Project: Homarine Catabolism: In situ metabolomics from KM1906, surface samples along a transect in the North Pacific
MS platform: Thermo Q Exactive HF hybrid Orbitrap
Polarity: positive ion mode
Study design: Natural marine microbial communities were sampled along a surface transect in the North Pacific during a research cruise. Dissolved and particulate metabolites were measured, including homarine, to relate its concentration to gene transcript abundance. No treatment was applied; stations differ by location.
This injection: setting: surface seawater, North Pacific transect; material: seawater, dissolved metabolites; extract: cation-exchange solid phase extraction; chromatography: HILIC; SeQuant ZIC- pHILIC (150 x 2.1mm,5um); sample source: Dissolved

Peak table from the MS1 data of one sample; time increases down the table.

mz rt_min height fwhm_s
178.108 8.11 2.1e4 31
109.040 8.11 1.7e4 21
130.134 8.11 1.6e4 19
186.944 8.11 1.6e4 9
286.165 8.11 1.5e4 21
112.040 8.12 4.2e4 23
127.051 8.12 3.7e4 21
145.170 8.12 1.7e4 18
456.884 8.12 1.5e4 17
145.097 8.12 1.5e4 19
256.059 8.14 4.6e4 85
106.972 8.14 2.0e4 33
288.290 8.15 2.3e4 80
102.067 8.15 1.9e4 23
141.066 8.15 1.8e4 13
252.080 8.15 1.7e4 9
122.072 8.15 1.6e4 28
78.956 8.17 3.4e4 41
382.877 8.17 2.7e4 37
106.075 8.17 1.6e4 15
198.149 8.17 1.6e4 37
250.051 8.18 4.9e4 139
188.027 8.18 3.5e4 67
319.055 8.18 1.8e4 47
159.077 8.18 1.8e4 10
92.071 8.18 1.5e4 9
338.870 8.20 2.1e4 54
402.885 8.20 1.9e4 40
262.238 8.20 1.6e4 7
202.108 8.20 1.6e4 37
149.014 8.20 1.5e4 42
199.127 8.22 1.9e4 38
274.894 8.22 1.6e4 7
222.950 8.22 1.5e4 18
164.092 8.22 1.5e4 13
209.013 8.23 1.7e4 7
184.889 8.23 1.7e4 9
335.979 8.25 5.0e4 92
126.075 8.25 1.7e4 23
151.097 8.26 1.9e4 24
140.021 8.28 1.6e4 34
188.128 8.30 1.5e4 41
185.092 8.31 5.3e4 16
96.033 8.31 2.1e4 57
280.900 8.31 1.8e4 40
273.254 8.31 1.5e4 13
168.946 8.33 6.8e4 75
212.165 8.33 1.6e4 29
253.999 8.33 1.5e4 39
240.919 8.34 4.6e4 70
291.069 8.34 2.1e4 55
136.950 8.34 1.7e4 16
228.123 8.34 1.7e4 12
300.885 8.36 5.3e4 45
154.050 8.36 4.7e4 22
315.921 8.36 2.2e4 26
188.948 8.36 2.1e4 18
430.025 8.37 2.1e4 50
137.082 8.37 1.8e4 24
228.143 8.37 1.7e4 6
96.056 8.39 5.4e4 9
85.052 8.39 3.6e4 16
86.036 8.39 2.3e4 14
107.061 8.39 2.3e4 31
110.061 8.39 1.8e4 18
97.051 8.39 1.7e4 12
198.113 8.39 1.7e4 21
294.973 8.39 1.6e4 37
106.066 8.39 1.6e4 7
163.050 8.40 7.2e4 19
120.056 8.40 3.7e4 8
156.051 8.40 3.3e4 13
313.176 8.40 1.9e4 41
275.104 8.40 1.9e4 40
137.057 8.40 1.9e4 15
300.977 8.40 1.9e4 10
155.107 8.40 1.8e4 34
218.212 8.40 1.7e4 6
216.107 8.40 1.7e4 9
708.512 8.40 1.7e4 24
101.080 8.40 1.6e4 8
144.081 8.40 1.5e4 18
193.010 8.42 4.8e4 13
218.063 8.42 3.8e4 16
142.080 8.42 3.2e4 9
84.058 8.42 2.8e4 131
445.166 8.42 2.1e4 26
275.928 8.42 1.7e4 29
157.029 8.42 1.6e4 27
152.128 8.42 1.5e4 17
191.111 8.44 5.3e4 161
227.610 8.44 1.8e4 44
475.894 8.44 1.7e4 11
262.144 8.44 1.5e4 19
152.057 8.45 5.3e4 20
138.028 8.45 2.9e4 22
199.018 8.45 2.8e4 15
124.041 8.45 2.5e4 7
168.066 8.45 2.3e4 32
147.081 8.45 1.9e4 49
196.081 8.45 1.7e4 36
156.038 8.45 1.7e4 12
95.019 8.45 1.6e4 19
132.122 8.45 1.6e4 6
278.212 8.45 1.5e4 8
123.056 8.47 3.3e4 24
258.118 8.47 2.2e4 18
249.962 8.47 2.1e4 6
188.032 8.47 1.6e4 15
153.077 8.47 1.6e4 37
212.075 8.48 6.7e4 33
190.050 8.48 6.5e4 23
154.057 8.48 4.6e4 18
202.180 8.48 2.1e4 45
145.097 8.48 1.9e4 38
140.144 8.50 2.1e4 38
153.091 8.50 1.8e4 54
191.128 8.50 1.7e4 9
144.063 8.54 4.1e4 18
132.066 8.54 1.5e4 15
243.055 8.56 1.6e4 13
87.064 8.56 1.5e4 4
330.712 8.56 1.5e4 14
422.845 8.57 1.7e4 13
166.888 8.57 1.7e4 22
101.080 8.57 1.5e4 27
148.097 8.59 3.5e4 28
366.374 8.59 1.8e4 34
261.144 8.61 2.1e4 73
136.062 8.61 2.1e4 94
106.075 8.61 2.1e4 38
105.034 8.61 1.7e4 9
278.203 8.61 1.6e4 19
236.150 8.62 4.3e4 18
147.973 8.62 3.9e4 17
183.161 8.62 3.4e4 72
439.892 8.62 2.4e4 17
142.869 8.62 2.3e4 22
187.127 8.62 1.7e4 44
164.092 8.62 1.5e4 14
337.983 8.64 5.9e4 24
165.924 8.64 4.8e4 22
101.060 8.64 2.0e4 82
149.971 8.65 4.1e4 20
234.134 8.65 1.6e4 78
286.165 8.65 1.5e4 16
167.922 8.67 4.8e4 24
165.058 8.67 4.6e4 16
340.349 8.67 2.3e4 60
342.108 8.67 1.9e4 8
68.050 8.67 1.8e4 50
147.048 8.67 1.8e4 10
313.177 8.67 1.5e4 17
241.960 8.68 3.3e4 12
225.087 8.68 2.4e4 21
127.087 8.68 2.4e4 110
140.871 8.68 2.1e4 22
189.124 8.68 2.1e4 21
114.055 8.68 1.8e4 30
229.031 8.70 1.6e4 15
318.939 8.70 1.6e4 21
166.087 8.70 1.5e4 25
185.067 8.72 6.4e4 18
139.050 8.72 6.4e4 24
335.987 8.72 5.0e4 20
180.102 8.72 4.4e4 18
129.103 8.72 2.9e4 26
129.066 8.72 2.0e4 28
456.884 8.72 1.6e4 11
173.092 8.73 2.8e4 21
708.512 8.73 2.1e4 12
154.086 8.73 1.8e4 36
140.021 8.73 1.7e4 19
243.958 8.75 2.9e4 22
207.049 8.76 2.3e4 19
143.082 8.76 1.8e4 21
158.986 8.76 1.5e4 41
104.108 8.78 4.8e4 42
227.610 8.78 1.8e4 14
164.890 8.78 1.6e4 25
217.119 8.79 2.7e4 35
116.127 8.79 1.9e4 58
125.131 8.81 6.2e4 15
140.034 8.81 4.0e4 23
182.048 8.81 1.6e4 19
229.082 8.82 4.0e4 18
151.112 8.84 1.7e4 83
284.295 8.84 1.6e4 46
320.845 8.84 1.6e4 22
155.107 8.84 1.6e4 33
105.068 8.86 1.5e4 30
193.095 8.87 2.4e4 29
395.920 8.87 2.0e4 28
274.911 8.87 1.5e4 8
130.134 8.87 1.5e4 50
170.101 8.89 3.4e4 15
113.071 8.89 2.6e4 83
249.185 8.89 1.8e4 7
265.119 8.89 1.6e4 12
182.048 8.92 1.5e4 7
255.021 8.93 3.0e4 15
140.144 8.93 1.8e4 9
128.107 8.93 1.5e4 10
178.108 8.95 2.9e4 28
164.982 8.95 1.8e4 71
117.103 8.97 2.3e4 54
224.071 8.97 2.0e4 10
129.957 8.97 1.8e4 22
152.128 8.97 1.5e4 12
362.024 8.98 2.0e4 18
123.067 8.98 1.9e4 33
213.060 9.00 2.5e4 20
445.165 9.00 2.1e4 11
123.056 9.00 2.0e4 12
146.081 9.00 1.5e4 27
268.250 9.00 1.5e4 18
124.118 9.01 5.6e4 4
164.092 9.01 2.4e4 18
436.343 9.01 2.1e4 34
116.053 9.01 2.0e4 44
158.081 9.01 1.6e4 26
708.512 9.03 1.6e4 6
141.955 9.03 1.5e4 25
165.139 9.05 1.7e4 12
188.128 9.05 1.7e4 7
282.971 9.06 1.6e4 20
127.051 9.09 4.8e4 18
96.033 9.09 2.1e4 47
430.025 9.09 1.6e4 23
249.962 9.09 1.6e4 11
186.944 9.11 2.2e4 32
154.059 9.11 1.8e4 14
105.034 9.11 1.6e4 24
136.040 9.11 1.5e4 21
227.607 9.13 2.0e4 12
170.118 9.13 1.6e4 14
356.280 9.13 1.6e4 21
162.929 9.14 6.0e4 33
378.863 9.14 3.9e4 23
247.129 9.14 2.9e4 39
279.903 9.14 2.7e4 33
438.830 9.14 2.4e4 18
290.035 9.14 2.2e4 37
122.072 9.14 2.0e4 40
299.943 9.14 2.0e4 28
552.872 9.14 1.7e4 35
222.950 9.14 1.6e4 18
452.881 9.14 1.5e4 28
101.108 9.16 4.4e4 120
416.848 9.16 2.4e4 28
117.074 9.16 1.7e4 12
141.074 9.17 6.5e4 12
152.071 9.17 3.1e4 22
285.201 9.17 1.9e4 35
179.010 9.17 1.6e4 13
212.033 9.19 5.3e4 31
100.040 9.19 5.0e4 14
167.079 9.19 4.3e4 13
188.027 9.19 3.9e4 29
256.059 9.19 3.5e4 32
322.911 9.19 3.3e4 42
294.973 9.19 3.0e4 31
315.921 9.19 2.9e4 35
145.097 9.19 2.6e4 11
353.906 9.19 2.5e4 16
338.870 9.19 2.4e4 30
316.955 9.19 1.9e4 13
141.984 9.19 1.7e4 28
186.186 9.19 1.7e4 62
239.129 9.19 1.5e4 21
202.922 9.20 7.5e4 28
234.918 9.20 7.0e4 29
126.053 9.20 4.5e4 45
120.096 9.20 3.3e4 17
373.095 9.20 3.1e4 21
280.900 9.20 2.8e4 28
136.950 9.20 2.6e4 32
205.947 9.20 2.6e4 12
118.050 9.20 2.3e4 16
402.885 9.20 2.1e4 27
397.916 9.20 1.9e4 28
411.057 9.20 1.9e4 74
422.870 9.20 1.9e4 28
266.101 9.20 1.8e4 11
75.097 9.20 1.7e4 16
76.103 9.22 6.1e4 12
240.919 9.22 5.1e4 32
120.102 9.22 3.3e4 24
178.123 9.22 2.2e4 123
289.249 9.22 2.0e4 25
140.144 9.22 1.8e4 42
680.481 9.22 1.8e4 47
164.982 9.22 1.7e4 10
207.071 9.22 1.6e4 15
225.135 9.22 1.6e4 21
96.028 9.22 1.5e4 16
300.885 9.23 5.6e4 32
195.000 9.23 3.8e4 15
106.066 9.23 2.9e4 10
316.189 9.23 2.6e4 38
360.181 9.23 2.1e4 65
164.141 9.23 2.1e4 9
268.894 9.23 2.1e4 31
274.911 9.23 2.1e4 16
223.037 9.23 2.1e4 11
140.021 9.23 2.0e4 39
116.002 9.23 2.0e4 52
155.118 9.23 1.9e4 62
98.061 9.23 1.9e4 27
274.937 9.23 1.9e4 9
114.067 9.23 1.7e4 35
144.081 9.23 1.6e4 13
168.946 9.25 7.2e4 28
96.056 9.25 5.8e4 13
85.052 9.25 4.3e4 11
96.958 9.25 4.3e4 31
69.045 9.25 4.2e4 9
120.056 9.25 3.6e4 12
291.069 9.25 3.1e4 15
135.017 9.25 2.7e4 10
159.023 9.25 2.3e4 7
148.112 9.25 2.3e4 17
274.894 9.25 2.1e4 16
300.977 9.25 2.1e4 40
84.081 9.25 2.0e4 30
151.097 9.25 2.0e4 27
343.154 9.25 1.9e4 24
136.062 9.25 1.8e4 25
203.956 9.27 5.5e4 33
96.045 9.27 5.2e4 23
122.007 9.27 3.4e4 31
107.061 9.27 3.2e4 20
256.118 9.27 2.6e4 18
124.112 9.27 2.2e4 25
106.972 9.27 2.1e4 29
278.995 9.27 2.0e4 31
156.077 9.27 1.7e4 10
445.166 9.27 1.7e4 10
357.099 9.27 1.7e4 58
144.102 9.27 1.5e4 10
212.936 9.27 1.5e4 9
68.050 9.27 1.5e4 28
275.928 9.28 2.9e4 28
106.053 9.28 2.7e4 30
70.041 9.28 2.6e4 12
97.051 9.28 2.6e4 9
73.085 9.28 2.0e4 16
168.066 9.28 2.0e4 38
209.015 9.28 1.9e4 23
164.075 9.28 1.8e4 10
130.967 9.28 1.8e4 27
153.077 9.28 1.6e4 32
224.992 9.28 1.5e4 14
129.102 9.28 1.5e4 10
357.880 9.28 1.5e4 27
77.039 9.30 2.2e4 109
95.019 9.30 1.7e4 16
277.098 9.30 1.6e4 19
216.067 9.30 1.5e4 13
162.907 9.31 2.1e4 30
261.144 9.31 1.8e4 33
124.041 9.33 2.2e4 46
275.104 9.33 1.9e4 29
182.048 9.33 1.8e4 19
209.154 9.33 1.8e4 7
276.895 9.36 4.4e4 8
128.144 9.36 1.8e4 30
336.862 9.36 1.7e4 8
355.935 9.38 2.4e4 13
399.109 9.38 2.3e4 41
153.091 9.38 2.0e4 67
120.941 9.38 1.7e4 6
155.950 9.38 1.7e4 6
157.170 9.38 1.7e4 68
416.217 9.38 1.6e4 16
396.395 9.38 1.5e4 13
108.045 9.39 1.8e4 10
369.135 9.39 1.8e4 12
276.145 9.39 1.5e4 20
198.128 9.39 1.5e4 17
115.087 9.39 1.5e4 42
288.156 9.42 2.2e4 22
200.859 9.42 1.9e4 23
154.086 9.42 1.8e4 11
196.865 9.44 5.0e4 29
355.369 9.44 4.5e4 67
205.993 9.44 3.2e4 22
520.356 9.44 2.1e4 30
294.155 9.44 1.6e4 11
198.862 9.46 5.1e4 28
96.922 9.46 4.5e4 31
228.123 9.46 1.7e4 25
231.875 9.47 4.2e4 23
233.872 9.47 3.7e4 24
184.061 9.47 3.1e4 35
407.953 9.47 2.5e4 26
409.950 9.47 2.4e4 27
219.941 9.47 2.2e4 21
458.847 9.47 2.0e4 29
124.100 9.47 1.9e4 27
